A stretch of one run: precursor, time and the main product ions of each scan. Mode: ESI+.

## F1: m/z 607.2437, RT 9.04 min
strong (>30%): 475.213 547.231 548.238
medium (5-30%): 446.248 476.212 477.214 501.237 502.235 503.243 504.238 534.224 549.239 550.248
weak (<5%): 233.228 474.238 487.204 488.211 491.227 492.204 520.246 524.245 535.254 548.137 551.226 552.254 589.267 591.260 605.292

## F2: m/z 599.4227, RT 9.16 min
strong (>30%): 221.153 319.195 337.204
medium (5-30%): 119.085 121.099 133.100 145.101 151.073 157.100 159.117 165.090 167.103 173.133 183.116 185.131 197.130 203.142 207.135 209.133 211.146 233.151 237.156 303.196 320.195 338.209 352.236 355.214 365.246

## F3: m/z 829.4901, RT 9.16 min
strong (>30%): 333.202 519.293 520.296 551.277 663.374 827.554
medium (5-30%): 147.115 173.131 230.151 284.152 297.136 335.259 552.290 553.307 566.543 567.547 571.311 573.488 667.449 689.399 746.995 825.461 826.496 827.441 827.488

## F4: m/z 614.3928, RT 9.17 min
strong (>30%): 334.159 335.167
medium (5-30%): 119.083 143.085 147.078 157.101 159.115 165.125 185.134 187.112 195.117 199.109 205.155 207.137 213.125 221.161 223.059 225.042 225.129 277.095 281.086 295.099 307.222 332.153 333.161 336.176 337.154 373.245

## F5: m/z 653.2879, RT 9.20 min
strong (>30%): 561.249 562.252 621.273
medium (5-30%): 454.168 533.250 563.251 589.245 590.242 622.273 623.275
weak (<5%): 225.139 237.141 270.140 363.176 473.191 475.212 487.214 502.195 503.214 515.201 518.233 519.236 529.223 534.232 535.226 548.231 561.152 621.190

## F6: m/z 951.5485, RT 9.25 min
strong (>30%): 219.173 275.200 335.257 349.238 609.451
medium (5-30%): 201.159 220.174 336.261 350.242 610.451 627.465
weak (<5%): 145.099 149.132 203.136 219.129 223.152 229.199 247.205 257.189 258.192 277.210 293.208 313.275 337.268 347.176 349.183 353.212 628.461

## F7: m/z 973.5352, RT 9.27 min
strong (>30%): 973.549
medium (5-30%): 681.343 969.573 970.575 971.581
weak (<5%): 219.177 261.219 445.108 682.347 695.334 696.344 811.502 812.505

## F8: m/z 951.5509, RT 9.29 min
strong (>30%): 219.174 275.201 335.258 349.237 609.449 610.455
medium (5-30%): 220.178 257.192 276.203 336.259 350.239 611.453
weak (<5%): 95.084 105.068 107.084 131.086 135.116 145.099 147.112 159.116 173.130 179.143 185.132 261.219 262.232 313.269 337.254 609.366

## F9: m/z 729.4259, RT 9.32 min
strong (>30%): 277.181 613.447
medium (5-30%): 109.101 137.057 175.149 193.124 231.172 249.185 278.181 585.406 586.402 614.456 615.451
weak (<5%): 108.086 119.078 135.114 137.130 159.115 163.147 189.093 203.184 337.282 613.368 619.449 648.263 669.415 686.440 727.424

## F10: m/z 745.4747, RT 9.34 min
strong (>30%): 259.205 307.227 333.243 583.435 584.436
medium (5-30%): 95.084 109.100 119.084 121.100 133.099 135.115 145.098 147.116 159.114 161.131 171.114 173.131 175.147 215.177 231.174 231.211 241.197 257.190 260.210 308.229 334.248 565.425 585.445

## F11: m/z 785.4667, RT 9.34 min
strong (>30%): 491.260 535.289
medium (5-30%): 127.040 133.102 145.049 149.133 161.134 184.074 215.177 259.197 275.200 307.226 317.208 335.260 349.234 492.266 493.270 507.251 536.293 609.451 623.420
weak (<5%): 121.100 135.114 175.146 197.130 469.277 473.165 508.245

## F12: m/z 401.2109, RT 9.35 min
strong (>30%): 171.137
medium (5-30%): 93.069 115.962 117.958 121.101 123.116 131.004 133.100 133.975 148.963 150.952 158.994 173.132 177.008 185.947 186.970 247.932 259.202 289.148 307.156 308.160 309.951 311.941 317.173 333.165 351.186 373.962 393.969

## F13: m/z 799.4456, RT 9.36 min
strong (>30%): 519.291 520.297 521.233
medium (5-30%): 81.070 161.133 217.155 243.080 259.199 303.071 303.150 307.226 331.122 335.242 522.234

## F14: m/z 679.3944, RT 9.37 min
strong (>30%): 184.074
medium (5-30%): 119.082 165.088 183.099 185.073 335.264 508.508 509.516 517.349
weak (<5%): 124.998 133.099 137.092 147.118 176.111 176.152 198.080 239.126 254.195 257.141 313.261 317.227 331.196 351.245 369.234 508.473 593.274 625.363 661.398

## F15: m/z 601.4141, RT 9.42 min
strong (>30%): 133.098 145.100 157.101 159.115 165.090 167.106 171.114 173.130 185.131 197.135 203.141 207.135 209.130 221.153 233.151 234.156 237.150 286.191 303.195 352.240
medium (5-30%): 169.103 201.123 223.147 225.126 261.165 285.186 313.218 365.245

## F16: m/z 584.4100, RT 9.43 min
strong (>30%): 105.070 119.083 121.099 131.084 133.099 143.084 145.100 147.114 157.102 159.116 167.107 169.100 171.116 173.132 181.101 183.116 184.124 185.131 194.108 195.116 197.131 199.146 207.116 209.132 221.132 223.148 235.150 247.147

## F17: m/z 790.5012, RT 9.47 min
strong (>30%): 335.257 787.486
medium (5-30%): 93.069 107.083 109.100 131.084 133.099 145.102 159.116 184.073 195.135 229.144 257.192 261.219 269.176 275.200 309.209 336.260 349.241 413.215 492.263 529.388 530.391 569.426 609.452 673.431 786.487 788.498

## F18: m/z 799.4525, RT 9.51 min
strong (>30%): 491.266 799.459
medium (5-30%): 184.069 307.223 331.185 492.261 675.346 675.387 701.374 781.448 782.462
weak (<5%): 123.043 127.041 255.158 306.273 307.280 313.174 457.209 551.285 612.493 625.435 672.479 781.364 797.423

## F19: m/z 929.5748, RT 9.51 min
strong (>30%): 313.273 507.403
medium (5-30%): 129.055 145.100 173.042 269.175 314.278 335.247 349.228 379.211 413.213 508.405 509.411 547.449 548.441 588.468 589.467 652.439 691.481 927.557
weak (<5%): 135.114 179.076 181.101 199.148 350.240 395.203 651.440 785.471

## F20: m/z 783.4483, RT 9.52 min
strong (>30%): 184.076 491.264 507.257 519.295
medium (5-30%): 118.960 121.101 124.938 131.087 133.097 195.106 203.054 213.156 232.191 243.087 265.102 289.179 305.209 307.227 308.227 311.076 315.198 335.261 469.284 492.259 507.206 520.287 533.270 535.278

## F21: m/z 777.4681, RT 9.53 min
strong (>30%): 253.143 291.197 307.226 365.227
medium (5-30%): 91.050 95.085 107.084 119.084 121.096 133.100 135.114 147.117 175.109 183.120 184.073 215.121 215.179 223.130 231.179 233.188 251.125 263.201 273.184 292.194 308.230 335.261 503.336 597.417

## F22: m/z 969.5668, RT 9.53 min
strong (>30%): 969.575
medium (5-30%): 829.499
weak (<5%): 313.271 713.320 830.510 967.498

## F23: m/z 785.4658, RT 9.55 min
strong (>30%): 184.072 335.258 507.257 519.293 783.466
medium (5-30%): 93.069 121.100 127.033 133.097 135.117 147.116 159.114 191.135 231.173 261.221 269.174 275.206 289.174 305.212 313.277 336.279 413.219 491.261 492.273 508.263 520.297 529.388 533.267

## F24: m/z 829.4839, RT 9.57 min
strong (>30%): 519.296 520.296 551.279
medium (5-30%): 184.073 239.239 261.219 269.103 269.172 275.193 313.270 333.204 335.258 413.219 453.198 497.313 507.403 508.404 519.219 521.307 552.285 566.538 567.558 663.370 667.461 717.437 731.436 732.437 827.505

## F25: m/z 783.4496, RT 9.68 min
strong (>30%): 184.073 491.260 492.265 507.255
medium (5-30%): 93.069 107.088 133.086 135.109 220.183 231.177 243.079 275.201 291.195 307.226 313.275 315.188 316.195 335.257 337.163 437.182 469.274 493.270 505.243 506.236 519.294 533.276 534.277 621.411

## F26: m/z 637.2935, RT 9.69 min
strong (>30%): 337.024 393.085 525.178 581.242 582.247
medium (5-30%): 147.117 295.108 338.029 394.087 469.119 526.183 551.270 552.271 553.274 583.245
weak (<5%): 147.096 239.050 260.991 339.032 470.144 479.240 493.260 527.190 537.250 545.247 579.260 582.193 607.258

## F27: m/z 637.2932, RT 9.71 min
strong (>30%): 337.024 393.086 525.180 581.242 582.245
medium (5-30%): 147.115 239.047 338.026 394.090 469.119 526.184 552.271 583.251
weak (<5%): 189.160 227.048 295.110 470.122 479.243 537.248 551.269 553.271 579.255

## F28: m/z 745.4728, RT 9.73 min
strong (>30%): 147.116 213.163 231.175 305.208 335.257 583.436 584.437
medium (5-30%): 91.052 93.070 107.085 119.085 121.098 131.084 133.101 145.101 159.115 161.132 171.116 187.149 189.163 203.178 214.170 215.178 232.177 336.259 465.207 501.362 585.441

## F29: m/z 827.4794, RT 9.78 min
strong (>30%): 519.291
medium (5-30%): 116.990 175.106 184.074 291.200 331.185 335.256 520.284 549.267 566.549 825.486

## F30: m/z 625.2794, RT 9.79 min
strong (>30%): 622.029 623.032
medium (5-30%): 477.990 540.006 558.016 591.262 623.286
weak (<5%): 393.969 413.976 415.972 455.985 475.994 531.240 541.010 549.250 559.235 592.260

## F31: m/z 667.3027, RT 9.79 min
strong (>30%): 575.265 576.266 635.286
medium (5-30%): 454.172 488.216 534.226 575.189 577.261 578.275 603.257 622.029 636.286 637.294
weak (<5%): 110.107 133.101 150.040 161.135 209.074 245.035 474.197 496.269 501.217 505.365 529.223 535.226 548.231 589.265 623.027

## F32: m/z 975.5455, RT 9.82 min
strong (>30%): 78.031 171.118 405.142 681.336 697.346 973.537

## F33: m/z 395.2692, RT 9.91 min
strong (>30%): 143.002 148.963 158.995 173.010 174.989 189.005 199.025
medium (5-30%): 116.980 118.977 131.000 132.993 145.014 150.959 153.019 157.019 170.996 173.113 176.987 181.052 184.984 185.013 191.000 195.069 199.003 203.023 209.088 213.044 313.165

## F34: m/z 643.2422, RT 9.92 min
strong (>30%): 142.083 197.065 209.082 225.153 269.145 271.116 285.072 307.150 333.197 334.208 363.180 363.211 457.213 537.232 538.236 640.410 641.418

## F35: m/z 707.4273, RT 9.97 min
strong (>30%): 184.072 193.123 211.131 335.258 545.381
medium (5-30%): 107.087 109.095 121.096 133.099 135.114 147.115 149.131 163.147 173.131 181.118 211.096 212.136 261.189 261.225 267.163 285.171 336.260 429.210 534.526 546.380 597.475 689.424 690.445

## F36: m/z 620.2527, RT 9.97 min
strong (>30%): 477.989 540.006 558.017 561.249
medium (5-30%): 289.942 331.953 351.962 393.970 413.977 415.972 455.987 457.982 475.993 533.254 534.257 541.009 562.251 593.274 594.280
weak (<5%): 269.937 290.930 333.949 353.957 373.966 391.979 395.967 474.203 475.212

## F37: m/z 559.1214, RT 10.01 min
strong (>30%): 95.086 123.078 167.059 223.074 224.068 225.040 225.060 251.131 299.059 300.060 301.064 356.067 357.066 359.065 556.415

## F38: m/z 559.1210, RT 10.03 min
strong (>30%): 223.063 224.065 225.043 226.040 227.039 285.007 287.008 299.067 300.065 301.058 302.065 356.070 357.065 358.069
medium (5-30%): 123.041 124.081 183.068 197.110 228.044 267.998 269.996 283.048 286.010 288.013 288.949 289.003 303.064 355.073

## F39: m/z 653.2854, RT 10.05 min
strong (>30%): 561.251 562.249 621.267
medium (5-30%): 559.231 560.243 563.256 589.243 593.272 619.251 622.274
weak (<5%): 194.081 226.144 454.172 455.172 474.200 487.212 502.199 515.203 519.240 533.245 534.232 535.226 547.229 561.150 587.222 588.237 590.244 623.277

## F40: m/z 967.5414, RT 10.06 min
strong (>30%): 239.820 659.358 711.321 712.326 827.485 828.488
medium (5-30%): 195.099 201.041

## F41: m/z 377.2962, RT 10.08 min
strong (>30%): 179.142
medium (5-30%): 109.064 122.070 123.077 177.159 180.146 233.180 272.976 331.274 332.277
weak (<5%): 110.110 121.106 147.111 282.841

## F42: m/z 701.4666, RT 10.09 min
strong (>30%): 184.073
weak (<5%): 137.058 231.172 277.175 589.445

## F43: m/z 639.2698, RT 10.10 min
strong (>30%): 565.244 566.250 639.278
medium (5-30%): 465.230 466.228 480.248 481.253 503.243 521.255 580.267 581.269 607.255
weak (<5%): 492.221 504.249 522.259 547.240 563.232 567.249 568.255 579.256 608.276 609.246

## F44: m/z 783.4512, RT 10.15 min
strong (>30%): 184.072 505.243 519.296
medium (5-30%): 91.038 95.083 204.983 243.087 287.156 288.166 337.268 367.205 491.260 520.307 622.417

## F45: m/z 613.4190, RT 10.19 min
strong (>30%): 613.425
medium (5-30%): 119.080 133.100 137.095 145.102 151.075 161.132 165.090 173.132 181.120 183.116 185.131 207.141 209.125 221.151 227.135 331.170 537.250 579.257 611.286
weak (<5%): 96.089 121.102 157.098 159.120 171.113 253.178 261.164 463.215

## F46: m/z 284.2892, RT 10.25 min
strong (>30%): 284.293
medium (5-30%): 102.089 228.897 256.890
weak (<5%): 88.075 91.051 93.068 97.064 107.085 109.103 111.081 115.963 116.105 121.098 139.074 158.152 193.872 210.879 226.904 229.896 230.867 231.904 233.904 235.896 238.874 246.902

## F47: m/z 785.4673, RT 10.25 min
strong (>30%): 184.073 491.258
medium (5-30%): 121.100 273.184 275.192 291.189 307.222 317.206 335.266 492.263 519.294 535.288 611.462 783.465
weak (<5%): 97.027 104.109 109.025 127.038 333.224 413.183 469.280 509.287 536.314 603.464

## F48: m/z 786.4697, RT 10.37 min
strong (>30%): 184.072 507.257 786.479
medium (5-30%): 125.000 149.134 185.076 275.205 307.223 491.264 519.295 784.466
weak (<5%): 123.038 267.170 349.228 492.255 510.263 520.306 536.298 612.465 783.459

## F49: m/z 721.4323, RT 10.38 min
strong (>30%): 184.071 465.208 497.308 498.311
medium (5-30%): 129.052 313.256 346.171

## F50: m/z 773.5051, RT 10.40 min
strong (>30%): 259.204 333.242 335.257 611.466 612.470
medium (5-30%): 121.100 131.086 133.100 135.114 145.100 147.114 149.131 159.116 161.133 171.117 173.132 175.146 199.149 231.210 241.194 243.208 260.208 261.221 334.242 336.260 519.418 593.460 613.475

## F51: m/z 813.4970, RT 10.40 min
strong (>30%): 184.072 519.289 535.285
medium (5-30%): 317.212 335.259 520.296 521.290 536.292
weak (<5%): 95.082 107.086 127.041 185.074 259.217 301.211 318.208 336.254 652.470

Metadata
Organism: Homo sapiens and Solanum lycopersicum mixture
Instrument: maXis
Sample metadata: material: mixture of human serum (NIST SRM 1950), human fecal extracts and tomato seedling extract; serum percent: 0; extract: 70/30 methanol/water, SPE Oasis HLB
Title: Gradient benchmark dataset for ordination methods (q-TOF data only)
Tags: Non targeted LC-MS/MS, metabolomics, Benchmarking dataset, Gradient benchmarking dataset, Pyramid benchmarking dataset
